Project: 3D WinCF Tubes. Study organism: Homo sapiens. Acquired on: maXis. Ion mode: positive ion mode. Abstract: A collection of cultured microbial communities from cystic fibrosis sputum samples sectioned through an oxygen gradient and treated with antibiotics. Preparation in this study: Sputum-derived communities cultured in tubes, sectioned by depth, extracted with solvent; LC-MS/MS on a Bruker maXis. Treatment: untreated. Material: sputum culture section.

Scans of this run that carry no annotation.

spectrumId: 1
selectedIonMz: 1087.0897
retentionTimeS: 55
922.0073  100.0
923.0090  34.2
166.0845  11.3
922.1383  9.0
924.0049  8.9
665.0835  5.3
717.0056  5.2
167.0418  4.8
338.9287  4.7
128.0670  4.5
722.5573  4.5
168.0356  3.9
167.0880  3.8
120.0800  3.5
921.2716  2.8

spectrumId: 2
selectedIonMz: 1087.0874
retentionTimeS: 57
922.0097  100.0
923.0144  13.6
166.0835  11.5
922.1727  4.8
924.0098  4.7
750.6371  4.4
204.0375  3.7
618.5588  3.7
646.9688  3.7
120.0770  3.4
167.0822  2.9
925.0415  2.6

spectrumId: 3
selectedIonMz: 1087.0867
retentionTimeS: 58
922.0068  100.0
923.0065  25.4
166.0849  14.7
120.0841  8.8
924.0192  5.7
241.9906  5.3
167.0910  5.2
149.0604  4.0
943.9807  3.8
925.0242  3.5
922.8973  2.8

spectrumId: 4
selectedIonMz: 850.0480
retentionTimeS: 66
808.0010  100.0
230.0518  12.6
808.9967  11.8
448.9737  10.3
391.9065  9.9
240.0783  9.5
460.9941  9.2
613.6347  8.7
808.1458  8.4
471.0742  8.3
663.9460  8.3
343.2830  8.1
421.1193  7.9
450.8289  7.9
516.7686  7.8
617.8718  7.8
786.2986  7.8
675.9800  7.6

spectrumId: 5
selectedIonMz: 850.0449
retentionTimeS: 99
808.0013  100.0
809.0005  29.6
600.9670  12.2
360.9966  10.0
559.8833  9.6
647.5101  8.8
840.7316  8.8
364.1913  8.6
628.8102  8.4
528.8358  7.9
669.1141  7.7
806.4426  7.7
560.9139  7.2
675.9911  7.1
807.2517  7.1
582.1651  6.9
443.1299  6.7
476.8734  6.7

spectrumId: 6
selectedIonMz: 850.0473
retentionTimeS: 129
808.0004  100.0
809.0002  24.2
184.0081  16.4
850.0419  14.4
807.3295  12.9
677.9671  12.4
249.0578  11.7
810.0173  11.5
696.9853  11.1
459.8684  10.9
808.1105  10.9
199.1125  10.6
543.9639  10.4
778.0435  10.4
807.0189  10.4
608.5394  10.2
265.9797  10.0
504.4481  9.8

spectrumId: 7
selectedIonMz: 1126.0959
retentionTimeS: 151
205.0939  100.0
188.0698  55.5
921.9974  25.3
206.0992  23.4
189.0687  20.4
207.1024  11.0
144.0408  9.2
204.9640  8.9
249.0528  8.6
923.0108  8.6
201.0695  8.0
209.1171  8.0
146.0590  7.7
909.4001  7.3
204.0657  7.0
584.9695  7.0
797.0375  6.6
1034.0536  6.5

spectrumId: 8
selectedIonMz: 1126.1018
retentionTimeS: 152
188.0702  100.0
205.0950  90.0
206.0997  23.8
922.0118  22.9
189.0676  11.2
659.0795  10.4
904.5157  9.6
209.1172  9.3
436.2610  9.0
805.8901  8.8
159.0871  7.5
440.9903  7.5
874.1299  7.4
146.0615  7.2
207.0927  7.2
228.0814  7.2
243.0521  7.2
356.1524  7.2

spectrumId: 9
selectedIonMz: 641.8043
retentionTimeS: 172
556.7537  100.0
143.1152  27.0
557.2537  24.3
641.8045  24.3
136.0594  21.3
472.2252  20.8
341.1834  18.5
171.1119  16.3
249.1910  15.8
471.7180  14.2
557.7628  14.0
332.2288  12.8
315.1601  12.7
630.2020  12.7
471.7910  11.3
500.2176  11.2
558.2543  11.0
172.0842  10.8

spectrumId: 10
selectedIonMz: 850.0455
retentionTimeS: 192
808.0023  100.0
809.0082  17.7
351.2027  14.6
275.1577  13.4
112.0471  13.2
136.0596  12.2
727.1284  12.0
116.0701  11.8
283.2220  11.7
590.9127  10.9
606.1243  10.7
656.6575  10.5
472.1797  10.3
187.1031  10.1
242.1094  9.5
253.0783  9.3
847.2924  9.1
138.0493  8.9

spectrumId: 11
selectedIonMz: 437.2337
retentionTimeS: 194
437.2369  100.0
101.0702  16.4
181.0886  15.6
151.1037  14.9
142.1266  14.7
143.0714  14.4
298.1775  14.4
330.1306  13.8
144.8507  13.5
163.1468  13.5
207.1126  13.1
219.9386  12.4
259.9806  12.4
317.0650  12.4
345.2265  12.4
406.1615  12.4
136.0572  12.2
319.1320  12.2

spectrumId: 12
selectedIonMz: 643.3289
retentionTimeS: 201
229.1519  100.0
286.1397  39.9
415.1830  30.6
230.1557  29.8
387.1905  20.4
397.1667  17.4
86.0925  15.0
369.2159  12.2
643.3305  10.7
173.0549  10.3
245.0738  9.8
302.1005  8.6
231.1628  7.9
325.0826  7.9
530.2448  7.0
125.0693  6.8
353.1412  6.8
182.1280  6.7

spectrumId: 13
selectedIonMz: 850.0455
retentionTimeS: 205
808.0000  100.0
809.0007  22.5
432.9166  18.2
584.0469  17.1
724.1190  16.3
368.1054  14.9
676.0172  14.9
809.1152  14.5
112.0471  13.7
710.2251  13.7
174.0348  13.5
217.1175  13.5
136.0619  13.3
337.1089  13.0
550.3107  13.0
515.8971  12.8
295.0990  12.6
425.2046  12.6

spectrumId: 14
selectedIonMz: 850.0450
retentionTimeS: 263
808.0012  100.0
809.0130  22.5
85.9701  18.2
705.4489  18.2
197.1286  18.0
563.1992  17.2
476.8992  16.7
256.1389  16.5
258.1566  16.2
141.0668  16.0
807.8766  15.2
614.2699  14.7
156.1246  14.5
504.1753  14.5
630.8553  14.5
690.8842  14.5
358.1730  14.2
404.0247  14.2

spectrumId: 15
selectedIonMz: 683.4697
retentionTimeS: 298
353.2285  100.0
354.2328  30.5
353.2823  13.4
352.2182  12.4
203.1071  9.3
433.1234  9.2
354.2865  8.4
362.9444  8.4
564.2380  8.4
494.0594  8.0
296.2207  7.7
369.1941  7.7
408.8903  7.7
566.1567  7.7
233.9244  7.4
429.1405  7.3
587.0195  7.3
260.2018  7.2

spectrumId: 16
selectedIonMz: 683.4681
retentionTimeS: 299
353.2281  100.0
354.2344  13.0
352.0749  12.7
231.1115  10.8
226.0594  9.9
134.9973  9.3
370.0148  8.7
351.2213  8.6
295.0483  8.2
485.1831  8.2
517.1395  8.2
183.0709  8.0
353.2956  7.9
583.9940  7.9
126.0996  7.7
222.9439  7.7
427.1414  7.4
150.0426  7.3

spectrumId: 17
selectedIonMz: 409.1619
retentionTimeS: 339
409.1614  100.0
202.9511  10.3
119.0855  10.1
133.1030  9.0
189.1642  8.8
247.0115  8.8
145.0540  8.7
181.0644  7.9
220.0681  7.9
92.0554  7.6
198.0479  7.6
186.0413  7.5
192.8842  7.5
203.1720  7.5
183.9729  7.3
289.1107  7.1
259.0869  6.9
407.2034  6.7

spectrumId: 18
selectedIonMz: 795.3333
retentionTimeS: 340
409.1634  100.0
410.1679  19.4
210.9521  13.9
559.9113  11.7
286.9473  11.0
616.7012  11.0
176.0363  10.6
448.1485  10.5
177.1140  10.3
405.2563  10.1
332.9391  9.7
361.0984  9.5
411.1596  9.5
343.1319  9.4
354.2862  9.2
533.3479  9.2
632.9490  9.2
184.0700  9.0

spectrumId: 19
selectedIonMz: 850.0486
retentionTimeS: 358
807.9994  100.0
809.0042  31.8
706.0723  15.1
640.3071  14.4
208.9762  13.9
656.1326  13.7
576.9346  12.7
247.1178  12.5
538.8943  12.5
810.3423  12.3
682.2125  11.8
680.3498  11.6
845.7015  11.6
435.3021  11.3
648.6993  11.1
436.2357  10.9
608.0978  10.9
519.1528  10.6

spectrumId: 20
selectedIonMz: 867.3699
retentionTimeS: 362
453.1674  100.0
454.1718  27.2
455.1673  17.3
437.1900  7.1
453.2296  5.5
456.1773  3.9
301.2159  2.9
451.8086  2.6
824.6531  2.6
375.9843  2.5
714.3892  2.5
371.0515  2.4
473.1689  2.4
350.1415  2.3
450.3309  2.2
454.0846  2.2
269.1726  2.1
300.7641  2.1

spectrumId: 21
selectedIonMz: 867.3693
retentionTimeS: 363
453.1664  100.0
454.1698  34.5
455.1717  13.1
456.1689  3.9
437.1978  3.1
438.1886  2.3
451.1328  1.8
404.1966  1.8
432.2052  1.7
263.1052  1.6
388.3022  1.6
795.9993  1.6
385.2568  1.5
440.3097  1.5
521.3834  1.4
449.3107  1.4
609.8489  1.4
632.1791  1.4

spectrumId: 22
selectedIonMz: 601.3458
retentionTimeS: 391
323.1584  100.0
324.1621  22.0
322.2714  19.0
339.2900  11.4
323.2738  10.5
340.2877  5.3
282.2789  5.2
483.2469  3.8
324.2791  3.5
229.0428  2.9
301.1786  2.9
305.7592  2.9
321.1377  2.9
242.3072  2.8
305.1895  2.8
515.2964  2.7
133.0824  2.7
177.9006  2.7

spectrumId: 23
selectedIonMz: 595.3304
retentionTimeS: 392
335.1511  100.0
317.1401  29.1
315.1889  25.7
339.2958  24.0
323.1594  16.5
283.0277  15.4
353.1574  15.0
307.2069  14.8
284.2798  14.3
408.6729  13.9
114.0189  13.5
189.0440  13.5
434.2284  13.5
255.2108  13.1
335.2135  12.9
184.0807  12.6
436.1193  12.6
178.1207  12.4

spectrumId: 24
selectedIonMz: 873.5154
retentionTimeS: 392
595.3325  100.0
596.3304  28.1
597.3271  17.3
542.3250  17.1
594.2801  15.9
505.2292  13.9
335.1526  13.3
542.3593  12.4
371.2429  11.8
561.2856  11.8
208.8325  11.4
357.1393  11.4
402.4201  11.4
104.1043  11.3
220.1920  11.3
339.2838  11.3
686.6221  10.9
509.2541  10.5

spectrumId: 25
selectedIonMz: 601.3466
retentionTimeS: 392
323.1595  100.0
339.2867  38.2
322.2705  28.2
324.1641  17.2
323.2844  13.8
282.2767  11.8
483.2520  10.8
252.2692  10.0
396.1800  9.5
437.2001  9.5
481.0279  8.8
279.1432  8.6
376.0114  8.5
111.1105  8.1
317.1534  7.7
262.9796  7.6
559.3519  7.5
107.0785  7.3

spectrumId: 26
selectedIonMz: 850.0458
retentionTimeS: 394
808.0024  100.0
809.0032  34.2
437.1935  17.3
595.2355  15.8
300.1165  14.9
261.1261  14.3
525.2763  14.0
135.0019  13.6
749.4181  13.4
419.2003  12.3
425.2414  11.8
551.1484  11.8
681.2316  11.8
337.2038  11.6
469.9189  11.4
505.2787  11.4
660.6008  11.4
277.9642  10.7

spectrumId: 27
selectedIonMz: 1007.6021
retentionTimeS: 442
526.2876  100.0
524.3704  37.3
527.2883  18.5
525.3663  15.2
526.3775  12.6
89.1059  11.6
341.3117  11.3
504.3585  10.9
184.0736  10.0
801.3586  9.6
129.0543  9.5
470.4100  9.5
853.6337  8.7
462.2655  8.3
752.5500  8.3
310.3122  8.1
460.8746  8.1
527.3753  8.0

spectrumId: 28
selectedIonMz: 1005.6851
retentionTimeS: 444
524.3702  100.0
525.3740  30.5
526.3732  11.5
546.3539  10.2
526.2836  7.9
506.3572  7.3
104.1052  6.6
547.3559  6.3
487.2828  5.5
488.2926  5.4
511.8282  4.0
261.8752  3.7
564.5497  3.7
306.8032  3.5
184.0710  3.5
461.1993  3.4
313.2679  3.2
606.5012  3.2

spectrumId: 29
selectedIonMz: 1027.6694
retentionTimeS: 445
546.3526  100.0
547.3541  39.3
487.2845  16.2
548.3603  14.9
725.5600  13.7
540.5293  9.8
852.6647  9.8
349.2385  9.7
524.3669  9.3
365.3076  9.2
104.1034  9.0
856.6570  8.8
967.6232  8.3
506.3742  8.0
825.6131  8.0
614.4971  7.9
105.1067  7.7
525.3627  7.5

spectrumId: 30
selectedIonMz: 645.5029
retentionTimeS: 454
345.2386  100.0
346.2417  25.2
323.2535  17.9
347.2512  17.6
347.2127  14.9
184.0727  11.1
133.0836  10.5
459.2758  10.4
342.2035  8.9
343.2377  7.3
361.2874  6.8
287.1966  6.6
349.2890  6.5
506.2889  6.1
175.0934  6.0
227.1275  5.9
237.1061  5.6
344.2769  5.6
